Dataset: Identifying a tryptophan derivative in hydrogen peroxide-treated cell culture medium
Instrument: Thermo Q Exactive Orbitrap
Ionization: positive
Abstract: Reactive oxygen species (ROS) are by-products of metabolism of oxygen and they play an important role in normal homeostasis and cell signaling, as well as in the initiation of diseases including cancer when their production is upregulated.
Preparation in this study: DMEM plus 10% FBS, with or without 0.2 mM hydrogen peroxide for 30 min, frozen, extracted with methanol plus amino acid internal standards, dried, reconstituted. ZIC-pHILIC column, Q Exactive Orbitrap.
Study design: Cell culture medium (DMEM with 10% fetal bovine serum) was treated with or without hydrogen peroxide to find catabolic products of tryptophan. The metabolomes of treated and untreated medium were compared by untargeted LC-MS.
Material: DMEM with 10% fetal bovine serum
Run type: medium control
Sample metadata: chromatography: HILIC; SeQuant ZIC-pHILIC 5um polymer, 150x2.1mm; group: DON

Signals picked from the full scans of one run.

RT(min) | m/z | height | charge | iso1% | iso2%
4.09 | 120.0558 | 1.3e5 | - | - | -
4.09 | 148.0425 | 1.1e5 | - | - | -
4.09 | 193.0522 | 3.2e4 | - | - | -
4.09 | 152.1334 | 2.6e4 | - | - | -
4.11 | 116.0530 | 1.5e5 | - | - | -
4.11 | 132.0655 | 7.3e4 | - | - | -
4.13 | 282.1090 | 6.2e4 | - | - | -
4.15 | 183.9881 | 3.1e5 | 1 | 7 | -
4.15 | 151.1304 | 2.5e5 | - | - | -
4.15 | 194.0806 | 1.7e5 | - | - | -
4.18 | 151.0624 | 3.0e5 | - | - | -
4.18 | 133.0970 | 2.1e5 | - | - | -
4.18 | 168.0832 | 1.2e5 | - | - | -
4.18 | 180.1014 | 1.0e5 | - | - | -
4.20 | 175.1073 | 1.6e5 | - | - | -
4.20 | 134.0811 | 1.5e5 | - | - | -
4.20 | 81.0453 | 6.5e4 | - | - | -
4.20 | 304.9145 | 4.2e4 | - | - | -
4.20 | 140.0704 | 3.4e4 | - | - | -
4.20 | 120.0809 | 3.0e4 | - | - | -
4.24 | 440.9927 | 2.2e5 | - | - | -
4.24 | 151.0632 | 1.4e5 | - | - | -
4.24 | 175.0579 | 1.0e5 | - | - | -
4.24 | 297.0460 | 4.6e4 | - | - | -
4.24 | 272.1845 | 2.9e4 | - | - | -
4.24 | 151.0753 | 2.6e4 | - | - | -
4.26 | 145.0133 | 1.0e5 | - | - | -
4.26 | 88.0398 | 4.9e4 | - | - | -
4.26 | 299.0929 | 4.8e4 | - | - | -
4.26 | 265.9593 | 4.6e4 | - | - | -
4.26 | 147.0120 | 4.6e4 | - | - | -
4.26 | 152.9480 | 2.7e4 | - | - | -
4.29 | 302.9162 | 8.6e4 | - | - | -
4.31 | 223.0142 | 1.3e5 | - | - | -
4.31 | 346.9249 | 5.3e4 | - | - | -
4.31 | 146.9473 | 5.0e4 | - | - | -
4.31 | 191.1172 | 4.9e4 | - | - | -
4.31 | 299.9832 | 3.7e4 | - | - | -
4.31 | 284.9776 | 3.3e4 | - | - | -
4.31 | 221.8965 | 3.1e4 | - | - | -
4.33 | 237.9102 | 1.6e5 | - | - | -
4.33 | 151.1305 | 9.3e4 | - | - | -
4.33 | 103.9555 | 8.8e4 | - | - | -
4.33 | 161.0706 | 6.5e4 | - | - | -
4.33 | 324.8444 | 5.3e4 | - | - | -
4.33 | 322.8463 | 3.6e4 | - | - | -
4.33 | 469.0240 | 3.3e4 | - | - | -
4.33 | 219.8983 | 3.1e4 | - | - | -
4.35 | 130.9665 | 2.0e5 | - | - | -
4.35 | 298.0409 | 1.9e5 | 1 | 11 | -
4.35 | 344.9267 | 1.2e5 | - | - | -
4.35 | 131.0535 | 8.5e4 | - | - | -
4.35 | 88.0910 | 4.7e4 | - | - | -
4.35 | 105.9537 | 3.5e4 | - | - | -
4.35 | 145.9791 | 3.5e4 | - | - | -
4.35 | 225.9935 | 3.0e4 | - | - | -
4.37 | 152.0703 | 1.4e5 | - | - | -
4.37 | 131.1082 | 1.2e5 | - | - | -
4.37 | 442.9904 | 9.9e4 | 1 | 15 | -
4.37 | 132.9646 | 8.5e4 | - | - | -
4.40 | 131.1090 | 1.3e5 | - | - | -
4.40 | 145.0141 | 7.6e4 | - | - | -
4.40 | 124.0393 | 7.1e4 | - | - | -
4.40 | 88.0914 | 5.1e4 | - | - | -
4.40 | 147.0128 | 3.3e4 | - | - | -
4.42 | 146.9483 | 3.6e4 | - | - | -
4.44 | 73.0766 | 3.3e5 | - | - | -
4.44 | 84.0562 | 3.1e5 | - | - | -
4.44 | 136.0868 | 2.8e5 | - | - | -
4.44 | 300.1583 | 2.3e5 | - | - | -
4.44 | 113.0712 | 2.2e5 | - | - | -
4.44 | 99.0557 | 2.1e5 | - | - | -
4.44 | 213.1589 | 2.0e5 | - | - | -
4.44 | 128.0819 | 1.9e5 | - | - | -
4.44 | 256.1743 | 1.9e5 | - | - | -
4.44 | 85.0766 | 1.6e5 | - | - | -
4.44 | 117.0661 | 1.5e5 | - | - | -
4.44 | 127.0866 | 1.3e5 | - | - | -
4.44 | 163.0974 | 1.3e5 | - | - | -
4.44 | 193.1072 | 1.3e5 | - | - | -
4.44 | 149.0819 | 1.2e5 | - | - | -
4.44 | 166.0972 | 1.2e5 | - | - | -
4.44 | 142.0974 | 1.2e5 | - | - | -
4.44 | 139.0976 | 1.2e5 | - | - | -
4.44 | 152.0817 | 1.1e5 | - | - | -
4.44 | 225.1952 | 1.0e5 | - | - | -
4.44 | 103.0870 | 9.7e4 | - | - | -
4.44 | 87.0559 | 8.6e4 | - | - | -
4.44 | 148.0867 | 8.2e4 | - | - | -
4.44 | 114.0664 | 8.2e4 | - | - | -
4.44 | 100.0509 | 7.4e4 | - | - | -
4.44 | 115.0868 | 7.3e4 | - | - | -
4.44 | 111.0920 | 7.2e4 | - | - | -
4.44 | 109.0763 | 6.9e4 | - | - | -
4.44 | 302.1953 | 6.8e4 | - | - | -
4.44 | 108.0560 | 6.6e4 | - | - | -
4.44 | 175.0967 | 6.2e4 | - | - | -
4.44 | 134.0711 | 5.8e4 | - | - | -
4.44 | 164.0920 | 5.5e4 | - | - | -
4.44 | 221.0736 | 5.3e4 | - | - | -
4.44 | 138.1024 | 5.3e4 | - | - | -
4.44 | 192.0875 | 4.5e4 | - | - | -
4.44 | 165.1131 | 4.3e4 | - | - | -
4.44 | 176.0919 | 4.2e4 | - | - | -
4.44 | 188.0913 | 4.0e4 | - | - | -
4.44 | 218.1017 | 3.8e4 | - | - | -
4.44 | 99.0921 | 3.4e4 | - | - | -
4.44 | 322.1848 | 2.8e4 | - | - | -
4.44 | 134.0633 | 2.6e4 | - | - | -
4.44 | 471.0217 | 2.5e4 | - | - | -
4.46 | 131.0545 | 1.4e5 | - | - | -
4.46 | 132.0785 | 6.4e4 | - | - | -
4.46 | 88.0614 | 5.4e4 | - | - | -
4.46 | 258.1227 | 3.1e4 | - | - | -
4.49 | 72.0450 | 3.3e5 | - | - | -
4.49 | 279.0899 | 1.6e5 | - | - | -
4.49 | 172.1075 | 1.3e5 | - | - | -
4.49 | 306.2892 | 3.9e4 | - | - | -
4.49 | 261.1547 | 3.6e4 | - | - | -
4.49 | 160.1075 | 2.9e4 | - | - | -
4.49 | 155.0812 | 2.8e4 | - | - | -
4.51 | 208.1536 | 1.5e5 | - | - | -
4.51 | 114.0552 | 1.3e5 | - | - | -
4.51 | 202.1179 | 8.0e4 | - | - | -
4.51 | 184.1326 | 5.6e4 | - | - | -
4.51 | 386.9373 | 5.1e4 | - | - | -
4.51 | 164.0814 | 4.4e4 | - | - | -
4.51 | 70.0657 | 4.1e4 | - | - | -
4.51 | 244.1535 | 2.8e4 | - | - | -
4.51 | 388.9350 | 2.6e4 | - | - | -
4.51 | 90.0685 | 2.6e4 | - | - | -
4.53 | 122.9806 | 1.7e5 | - | - | -
4.53 | 79.0089 | 1.0e5 | - | - | -
4.53 | 89.0563 | 7.7e4 | - | - | -
4.53 | 118.0864 | 6.9e4 | - | - | -
4.53 | 180.0650 | 6.2e4 | - | - | -
4.53 | 105.0338 | 3.9e4 | - | - | -
4.53 | 130.9994 | 2.6e4 | - | - | -
4.55 | 402.2110 | 8.2e4 | 1 | 32 | -
4.55 | 171.0648 | 3.8e4 | - | - | -
4.55 | 173.0792 | 2.9e4 | - | - | -
4.57 | 123.1293 | 1.4e5 | - | - | -
4.57 | 124.0865 | 1.1e5 | - | - | -
4.57 | 89.0558 | 6.9e4 | - | - | -
4.57 | 230.1490 | 6.1e4 | - | - | -
4.57 | 89.0864 | 6.1e4 | - | - | -
4.57 | 340.3925 | 5.3e4 | - | - | -
4.57 | 131.1178 | 4.0e4 | - | - | -
4.59 | 80.0211 | 3.2e4 | - | - | -
4.59 | 185.0915 | 2.9e4 | - | - | -
4.61 | 84.0562 | 3.2e5 | - | - | -
4.61 | 119.0605 | 1.8e5 | - | - | -
4.61 | 137.0820 | 1.5e5 | - | - | -
4.61 | 87.0558 | 1.4e5 | - | - | -
4.61 | 212.1487 | 1.0e5 | - | - | -
4.61 | 128.0817 | 9.4e4 | - | - | -
4.61 | 117.0661 | 8.6e4 | - | - | -
4.61 | 103.0870 | 8.6e4 | - | - | -
4.61 | 80.0500 | 7.5e4 | - | - | -
4.61 | 90.0554 | 7.3e4 | - | - | -
4.61 | 227.1745 | 5.8e4 | - | - | -
4.61 | 300.1585 | 5.7e4 | - | - | -
4.61 | 120.0658 | 5.6e4 | - | - | -
4.61 | 115.0869 | 5.6e4 | - | - | -
4.61 | 400.2430 | 5.3e4 | - | - | -
4.61 | 179.0921 | 4.7e4 | - | - | -
4.61 | 120.0478 | 4.5e4 | - | - | -
4.61 | 155.0699 | 4.2e4 | - | - | -
4.61 | 228.1699 | 4.1e4 | - | - | -
4.61 | 211.1799 | 3.6e4 | - | - | -
4.61 | 364.1952 | 3.3e4 | - | - | -
4.61 | 166.9798 | 3.2e4 | - | - | -
4.61 | 141.0767 | 3.2e4 | - | - | -
4.61 | 135.0663 | 2.6e4 | - | - | -
4.64 | 164.0815 | 9.3e4 | - | - | -
4.64 | 213.0725 | 5.8e4 | - | - | -
4.64 | 363.1829 | 5.8e4 | - | - | -
4.64 | 212.0382 | 5.3e4 | - | - | -
4.64 | 299.1089 | 5.0e4 | - | - | -
4.64 | 74.0854 | 2.9e4 | - | - | -
4.64 | 369.1507 | 2.7e4 | - | - | -
4.64 | 176.0371 | 2.7e4 | - | - | -
4.64 | 312.3613 | 2.6e4 | - | - | -
4.66 | 191.0907 | 3.0e5 | 1 | 8 | -
4.66 | 158.1171 | 1.3e5 | - | - | -
4.66 | 284.3301 | 1.0e5 | - | - | -
4.66 | 210.1329 | 3.8e4 | - | - | -
4.66 | 288.1907 | 2.6e4 | - | - | -
4.68 | 216.1222 | 1.1e5 | - | - | -
4.68 | 79.0419 | 3.2e4 | - | - | -
4.68 | 223.1170 | 3.1e4 | - | - | -
4.68 | 126.0774 | 2.9e4 | - | - | -
4.68 | 193.0490 | 2.8e4 | - | - | -
4.70 | 127.0752 | 2.6e4 | - | - | -
4.72 | 203.1384 | 1.6e5 | - | - | -
4.72 | 208.1171 | 7.5e4 | - | - | -
4.72 | 173.0806 | 2.8e4 | - | - | -
4.74 | 96.0448 | 1.5e5 | - | - | -
4.74 | 168.0895 | 1.5e5 | - | - | -
4.74 | 237.1337 | 7.9e4 | - | - | -
